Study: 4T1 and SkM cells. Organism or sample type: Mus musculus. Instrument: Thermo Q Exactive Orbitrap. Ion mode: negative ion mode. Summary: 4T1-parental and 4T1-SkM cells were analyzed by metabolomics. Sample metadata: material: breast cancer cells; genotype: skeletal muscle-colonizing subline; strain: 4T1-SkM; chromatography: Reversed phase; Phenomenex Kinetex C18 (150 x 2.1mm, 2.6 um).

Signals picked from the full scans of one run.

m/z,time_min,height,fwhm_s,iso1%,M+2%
475.384,2.72,2.1e3,7,-,-
818.592,2.72,5.8e4,27,-,-
392.308,2.72,4.0e4,74,-,-
140.985,2.72,3.1e4,22,-,-
131.035,2.72,2.9e4,2,-,-
805.580,2.72,2.5e4,32,-,-
820.598,2.72,8.1e3,27,-,-
537.384,2.72,4.8e3,8,-,-
287.223,2.72,4.8e3,3,-,-
138.940,2.72,3.5e3,17,-,-
159.102,2.72,3.4e3,15,-,-
187.061,2.72,3.0e3,5,-,-
715.610,2.72,2.4e3,2,-,-
882.620,2.72,1.9e3,6,-,-
90.008,2.73,2.4e4,2,-,-
845.610,2.73,1.2e4,27,34,-
143.035,2.73,5.8e3,2,-,-
199.133,2.73,2.7e3,12,-,-
198.931,2.73,2.7e3,8,-,-
181.036,2.73,2.2e3,6,-,-
116.070,2.74,3.8e3,7,-,-
157.024,2.74,2.7e3,30,-,-
209.004,2.74,2.4e3,6,-,-
267.233,2.75,3.9e4,3,13,-
500.279,2.75,3.2e4,7,26,-
415.307,2.75,2.1e4,3,-,-
597.528,2.75,3.8e3,2,-,-
581.358,2.75,2.7e3,12,-,-
104.952,2.76,9.1e3,27,-,-
111.007,2.76,2.7e3,5,-,-
271.228,2.76,1.9e3,4,-,-
225.186,2.76,1.7e3,4,-,-
99.924,2.77,7.8e3,3,-,-
459.327,2.77,3.1e3,22,-,-
657.335,2.77,2.6e3,15,-,-
246.122,2.78,3.8e3,11,-,-
822.565,2.78,3.7e3,21,-,-
99.007,2.78,3.1e3,6,-,-
590.339,2.78,2.9e3,3,-,-
102.018,2.78,2.5e3,8,-,-
141.985,2.78,2.4e3,8,-,-
613.385,2.78,2.0e3,9,-,-
305.249,2.78,3.0e4,2,-,-
533.352,2.78,2.1e4,90,-,-
595.372,2.78,3.0e3,3,-,-
282.252,2.78,2.8e3,4,-,-
147.945,2.78,2.7e3,8,-,-
419.153,2.78,2.1e3,5,-,-
250.145,2.78,1.5e3,4,-,-
844.608,2.79,2.6e4,31,-,-
331.264,2.79,1.6e4,2,-,-
125.899,2.79,9.5e3,6,-,-
469.292,2.79,4.4e3,4,-,-
182.921,2.79,3.4e3,3,-,-
528.273,2.79,3.2e3,6,-,-
450.263,2.79,2.8e3,8,-,-
557.498,2.79,2.2e3,3,-,-
852.613,2.79,2.1e3,4,-,-
187.133,2.79,1.8e3,5,-,-
329.271,2.79,1.8e3,4,-,-
473.220,2.79,1.7e3,5,-,-
112.003,2.79,1.6e3,5,-,-
248.080,2.80,4.2e4,2,30,-
551.362,2.80,3.0e3,5,-,-
161.935,2.80,2.1e3,4,-,-
442.264,2.81,2.0e3,6,-,-
223.020,2.82,3.7e3,28,-,-
145.086,2.82,3.3e3,14,-,-
239.059,2.82,3.1e3,8,-,-
487.418,2.82,2.5e3,5,-,-
792.577,2.83,1.3e4,28,52,-
663.487,2.83,3.8e3,8,-,-
212.005,2.83,3.3e3,12,-,-
158.911,2.83,3.2e3,16,-,-
90.008,2.83,6.2e4,3,-,-
116.024,2.83,3.3e4,3,-,-
147.030,2.83,3.0e4,4,-,-
108.019,2.83,2.9e4,2,-,-
157.051,2.83,2.9e4,4,-,-
93.008,2.83,2.4e4,7,-,-
117.019,2.83,2.3e4,2,-,-
134.035,2.83,2.2e4,3,-,-
120.019,2.83,2.1e4,6,-,-
155.035,2.83,2.0e4,3,-,-
170.046,2.83,1.7e4,3,-,-
159.030,2.83,1.5e4,4,-,-
156.030,2.83,1.4e4,3,-,-
144.019,2.83,1.1e4,3,-,-
158.046,2.83,1.1e4,4,-,-
161.046,2.83,1.1e4,5,-,-
169.051,2.83,7.8e3,5,-,-
138.030,2.83,5.0e3,4,-,-
187.062,2.83,4.9e3,4,-,-
184.915,2.83,3.1e3,4,-,-
158.071,2.83,2.8e3,4,-,-
248.960,2.83,2.7e3,8,-,-
833.610,2.83,2.3e3,9,-,-
341.270,2.84,5.6e3,2,-,-
459.327,2.84,3.3e3,4,-,-
107.035,2.85,7.3e4,3,-,-
92.024,2.85,5.5e4,3,-,-
145.051,2.85,5.0e4,3,-,-
133.051,2.85,4.4e4,3,-,-
130.040,2.85,3.4e4,3,-,-
109.039,2.85,2.9e4,4,-,-
120.055,2.85,2.9e4,3,-,-
91.029,2.85,2.7e4,3,-,-
104.024,2.85,2.1e4,4,-,-
171.067,2.85,1.8e4,4,-,-
124.050,2.85,1.8e4,4,-,-
147.067,2.85,1.7e4,3,-,-
172.062,2.85,1.5e4,3,-,-
136.050,2.85,1.5e4,3,-,-
110.035,2.85,1.5e4,3,-,-
186.078,2.85,1.3e4,3,-,-
95.024,2.85,1.3e4,4,-,-
107.024,2.85,1.2e4,4,-,-
163.062,2.85,1.2e4,4,-,-
65.013,2.85,1.2e4,3,-,-
68.013,2.85,9.2e3,3,-,-
89.013,2.85,8.0e3,3,-,-
80.024,2.85,7.6e3,5,-,-
119.024,2.85,6.0e3,4,-,-
212.094,2.85,5.0e3,3,-,-
121.039,2.85,4.5e3,5,-,-
199.073,2.85,3.8e3,4,-,-
179.056,2.85,2.8e3,4,-,-
132.056,2.86,3.3e4,4,-,-
122.035,2.86,2.4e4,4,-,-
121.051,2.86,2.3e4,4,-,-
118.040,2.86,2.2e4,3,-,-
159.067,2.86,1.9e4,4,-,-
148.050,2.86,1.0e4,6,-,-
173.082,2.86,7.0e3,4,-,-
200.093,2.86,6.7e3,5,-,-
164.046,2.86,4.6e3,4,-,-
189.077,2.86,3.4e3,8,-,-
870.623,2.86,3.1e3,25,-,-
136.890,2.87,5.8e4,4,-,-
126.904,2.87,4.1e4,7,-,-
118.931,2.87,3.0e4,15,-,-
223.798,2.87,2.7e4,5,-,-
134.864,2.87,2.5e4,3,-,-
116.971,2.87,1.9e4,24,-,-
155.873,2.87,1.7e4,3,-,-
125.899,2.87,1.2e4,4,-,-
136.862,2.87,1.1e4,4,-,-
99.924,2.87,8.7e3,8,-,-
157.871,2.87,7.3e3,5,-,-
227.793,2.87,5.4e3,8,-,-
450.296,2.87,5.4e3,15,-,-
294.982,2.87,5.0e3,28,-,-
429.213,2.87,4.6e3,29,-,-
230.986,2.87,4.6e3,4,-,-
80.915,2.87,4.2e3,12,-,-
614.563,2.87,3.6e3,7,-,-
166.017,2.87,3.5e3,13,-,-
447.334,2.87,3.2e3,8,-,-
137.966,2.87,3.1e3,9,-,-
178.880,2.87,3.0e3,5,-,-
877.509,2.87,2.8e3,19,-,-
110.898,2.87,2.8e3,4,-,-
297.120,2.87,2.8e3,9,-,-
227.041,2.87,2.7e3,12,-,-
221.067,2.87,2.7e3,15,-,-
282.208,2.87,1.9e3,8,-,-
132.867,2.88,4.0e4,3,-,-
536.407,2.88,6.4e3,8,-,-
116.070,2.88,3.3e3,16,-,-
389.096,2.88,2.9e3,17,-,-
551.362,2.88,2.2e3,3,-,-
72.992,2.88,2.2e3,16,-,-
664.491,2.88,2.1e3,5,-,-
590.339,2.89,2.9e3,7,-,-
442.265,2.89,2.7e3,3,-,-
107.043,2.89,2.7e4,2,-,-
208.105,2.89,3.1e3,12,-,-
122.035,2.90,2.3e4,2,-,-
117.019,2.90,1.6e4,2,-,-
807.601,2.90,2.7e3,3,-,-
417.341,2.91,7.4e4,41,35,3
323.220,2.91,4.0e4,3,14,-
511.473,2.91,3.9e4,2,-,-
729.626,2.91,2.3e4,3,58,-
337.236,2.91,2.3e4,3,-,-
315.254,2.91,2.2e4,3,-,-
313.192,2.91,2.0e4,3,-,-
291.210,2.91,1.6e4,3,-,-
315.188,2.91,7.8e3,2,-,-
221.081,2.91,3.6e3,11,-,-
141.923,2.91,3.0e3,10,-,-
130.050,2.91,1.9e3,4,-,-
248.080,2.92,6.0e4,2,37,-
241.072,2.92,1.5e4,3,-,-
246.122,2.92,9.4e3,5,-,-
495.318,2.92,8.6e3,3,-,-
332.174,2.92,7.7e3,2,-,-
613.560,2.92,6.4e3,6,-,-
157.991,2.92,3.4e3,11,-,-
99.924,2.93,1.2e4,3,-,-
209.102,2.93,3.1e3,14,-,-
377.237,2.94,3.7e4,3,17,-
132.055,2.94,3.3e4,3,-,-
121.051,2.94,2.4e4,3,-,-
147.066,2.94,2.0e4,2,-,-
172.062,2.94,1.5e4,3,-,-
163.062,2.94,1.3e4,3,-,-
755.641,2.94,1.3e4,2,-,-
363.251,2.94,1.0e4,3,-,-
443.357,2.94,9.0e3,2,-,-
526.294,2.94,6.6e3,8,-,-
175.062,2.94,4.9e3,6,-,-
187.062,2.94,3.7e3,3,-,-
614.358,2.94,2.9e3,6,-,-
181.036,2.94,2.7e3,7,-,-
136.963,2.94,2.6e3,4,-,-
87.044,2.94,2.5e3,13,-,-
215.051,2.94,2.1e3,5,-,-
108.995,2.95,9.5e4,4,-,-
107.035,2.95,7.3e4,2,-,-
92.024,2.95,5.3e4,2,-,-
145.051,2.95,4.9e4,3,6,-
131.035,2.95,4.6e4,2,-,-
133.051,2.95,4.5e4,3,-,-
327.254,2.95,4.2e4,3,15,-
130.040,2.95,3.7e4,3,-,-
120.055,2.95,3.4e4,3,-,-
90.008,2.95,3.3e4,2,-,-
91.029,2.95,2.7e4,3,-,-
109.039,2.95,2.5e4,2,-,-
122.035,2.95,2.3e4,2,-,-
118.040,2.95,2.2e4,2,-,-
157.051,2.95,2.2e4,2,-,-
104.024,2.95,1.8e4,2,-,-
116.024,2.95,1.6e4,2,-,-
108.019,2.95,1.4e4,3,-,-
110.035,2.95,1.2e4,3,-,-
136.050,2.95,1.2e4,3,-,-
349.236,2.95,1.2e4,2,-,-
317.225,2.95,1.1e4,3,-,-
147.030,2.95,9.2e3,3,-,-
82.040,2.95,8.9e3,6,-,-
144.056,2.95,8.5e3,5,-,-
161.082,2.95,8.3e3,3,-,-
143.035,2.95,7.9e3,3,-,-
89.013,2.95,7.1e3,3,-,-
132.019,2.95,6.5e3,3,-,-
146.035,2.95,6.1e3,3,-,-
149.046,2.95,5.7e3,4,-,-
170.046,2.95,5.6e3,3,-,-
177.077,2.95,4.6e3,5,-,-
160.062,2.95,4.6e3,6,-,-
135.030,2.95,4.4e3,3,-,-
110.991,2.95,3.7e3,5,-,-
188.093,2.95,3.7e3,3,-,-
171.011,2.95,3.4e3,9,-,-
185.118,2.95,3.2e3,17,-,-
160.051,2.95,2.8e3,3,-,-
162.066,2.95,2.5e3,4,-,-
162.981,2.95,2.1e3,5,-,-
125.899,2.96,1.3e4,6,-,-
78.917,2.96,3.6e3,4,-,-
144.066,2.96,2.9e3,7,-,-
240.082,2.97,3.0e3,4,-,-
353.306,2.98,5.0e3,2,-,-
121.943,2.98,3.0e3,19,-,-
276.054,3.00,3.1e3,3,-,-
642.574,3.00,2.7e3,3,-,-
407.265,3.00,2.6e3,4,-,-
392.284,3.00,3.0e4,53,-,-
536.381,3.00,1.7e4,41,-,-
611.383,3.00,1.5e4,5,-,-
417.322,3.00,1.3e4,2,-,-
403.307,3.00,9.1e3,3,-,-
151.039,3.00,4.7e3,3,-,-
539.327,3.00,3.9e3,21,-,-
301.095,3.00,3.3e3,4,-,-
283.104,3.00,3.0e3,5,-,-
613.383,3.00,2.9e3,5,-,-
299.044,3.00,2.7e3,8,-,-
279.163,3.00,2.7e3,5,-,-
481.301,3.00,2.6e3,3,-,-
780.570,3.00,2.5e3,5,-,-
142.050,3.00,2.4e3,5,-,-
765.556,3.00,2.4e3,2,-,-
297.243,3.00,2.4e3,3,-,-
95.552,3.00,2.2e3,7,-,-
583.513,3.00,2.0e3,4,-,-
307.264,3.01,2.6e4,3,23,-
156.998,3.01,3.9e3,33,-,-
164.034,3.01,2.5e3,5,-,-
702.543,3.01,2.3e3,3,-,-
119.975,3.01,1.5e3,5,-,-
158.046,3.02,2.5e4,6,-,-
166.015,3.02,1.9e4,3,-,-
119.024,3.02,1.2e4,7,-,-
144.042,3.02,1.1e4,4,-,-
194.047,3.02,7.2e3,9,-,-
166.061,3.02,3.4e3,6,-,-
160.942,3.02,2.9e3,5,-,-
202.073,3.04,5.1e3,6,-,-
85.003,3.04,3.7e3,12,-,-
130.040,3.05,8.4e4,3,-,-
133.051,3.05,7.0e4,4,-,-
132.055,3.05,6.4e4,2,-,-
157.051,3.05,5.9e4,5,-,-
120.055,3.05,5.7e4,2,-,-
121.051,3.05,4.2e4,4,-,-
159.067,3.05,3.6e4,4,-,-
147.067,3.05,3.6e4,4,-,-
134.035,3.05,3.3e4,5,-,-
172.062,3.05,3.3e4,5,-,-
120.019,3.05,3.2e4,5,-,-
91.029,3.05,3.0e4,7,-,-
186.078,3.05,2.8e4,5,-,-
116.024,3.05,2.4e4,5,-,-
163.062,3.05,2.2e4,5,-,-
198.078,3.05,1.8e4,5,-,-
885.551,3.05,1.7e4,15,48,-
144.056,3.05,1.7e4,4,-,-
213.089,3.05,1.7e4,3,-,-
107.037,3.05,1.6e4,4,-,-
110.035,3.05,1.5e4,5,-,-
225.089,3.05,1.4e4,2,-,-
150.066,3.05,1.3e4,4,-,-
173.082,3.05,1.3e4,4,-,-
161.046,3.05,1.3e4,5,-,-
138.066,3.05,1.3e4,4,-,-
146.071,3.05,1.2e4,4,-,-
200.093,3.05,1.2e4,4,-,-
119.035,3.05,8.9e3,3,-,-
135.066,3.05,8.4e3,6,-,-
174.078,3.05,8.3e3,5,-,-
148.062,3.05,7.1e3,6,-,-
212.094,3.05,6.3e3,5,-,-
187.073,3.05,5.5e3,6,-,-
165.077,3.05,5.5e3,5,-,-
162.078,3.05,5.3e3,8,-,-
164.046,3.05,5.3e3,5,-,-
190.073,3.05,5.2e3,5,-,-
227.105,3.05,5.0e3,7,-,-
239.105,3.05,4.8e3,7,-,-
677.448,3.05,3.2e3,13,-,-
846.613,3.05,3.2e3,5,-,-
215.051,3.05,3.0e3,9,-,-
389.521,3.05,2.9e3,11,-,-
208.104,3.05,2.4e3,4,-,-
127.050,3.05,2.3e3,5,-,-
269.249,3.05,6.4e4,3,19,-
92.024,3.06,8.8e4,7,-,-
90.008,3.06,5.7e4,5,-,-
124.014,3.06,1.3e4,4,-,-
89.013,3.06,1.2e4,6,-,-
103.016,3.06,1.1e4,4,-,-
102.008,3.06,1.0e4,5,-,-
94.003,3.06,9.7e3,4,-,-
160.062,3.06,9.1e3,4,-,-
599.544,3.06,7.9e3,3,-,-
142.040,3.06,7.7e3,5,-,-
80.000,3.06,6.9e3,5,-,-
121.039,3.06,6.8e3,7,-,-
67.029,3.06,5.7e3,4,-,-
178.061,3.06,5.2e3,7,-,-
191.057,3.06,4.4e3,4,-,-
84.008,3.06,4.3e3,5,-,-
140.045,3.06,2.6e3,3,-,-
99.924,3.07,1.1e4,11,-,-
125.899,3.07,1.1e4,12,-,-
228.205,3.07,2.7e3,8,-,-
118.931,3.08,3.3e4,12,-,-
155.035,3.08,3.0e4,4,-,-
117.019,3.08,2.2e4,4,-,-
184.062,3.08,1.9e4,5,-,-
173.046,3.08,1.1e4,7,-,-
69.008,3.08,1.1e4,7,-,-
183.067,3.08,7.8e3,5,-,-
188.093,3.08,7.5e3,5,-,-
123.019,3.08,5.3e3,6,-,-
134.059,3.08,4.8e3,6,-,-
226.084,3.08,4.6e3,5,-,-
165.040,3.08,4.4e3,18,-,-
137.046,3.08,4.3e3,5,-,-
135.019,3.08,2.9e3,4,-,-
95.975,3.09,5.3e3,5,-,-
150.001,3.09,4.1e3,56,-,-
187.097,3.09,2.7e3,9,-,-
313.165,3.10,3.4e3,25,-,-
185.154,3.10,3.3e3,14,-,-
581.358,3.10,2.8e3,4,-,-
571.326,3.11,3.9e3,8,-,-
663.488,3.11,3.7e3,22,-,-
221.081,3.11,3.4e3,8,-,-
551.362,3.11,2.6e3,6,-,-
417.322,3.11,6.7e4,2,27,-
403.306,3.11,4.2e4,2,26,-
393.277,3.11,3.7e4,2,30,32
93.008,3.11,2.0e4,3,-,-
369.258,3.11,8.1e3,41,-,-
333.280,3.11,6.3e3,2,-,-
595.372,3.11,3.6e3,12,-,-
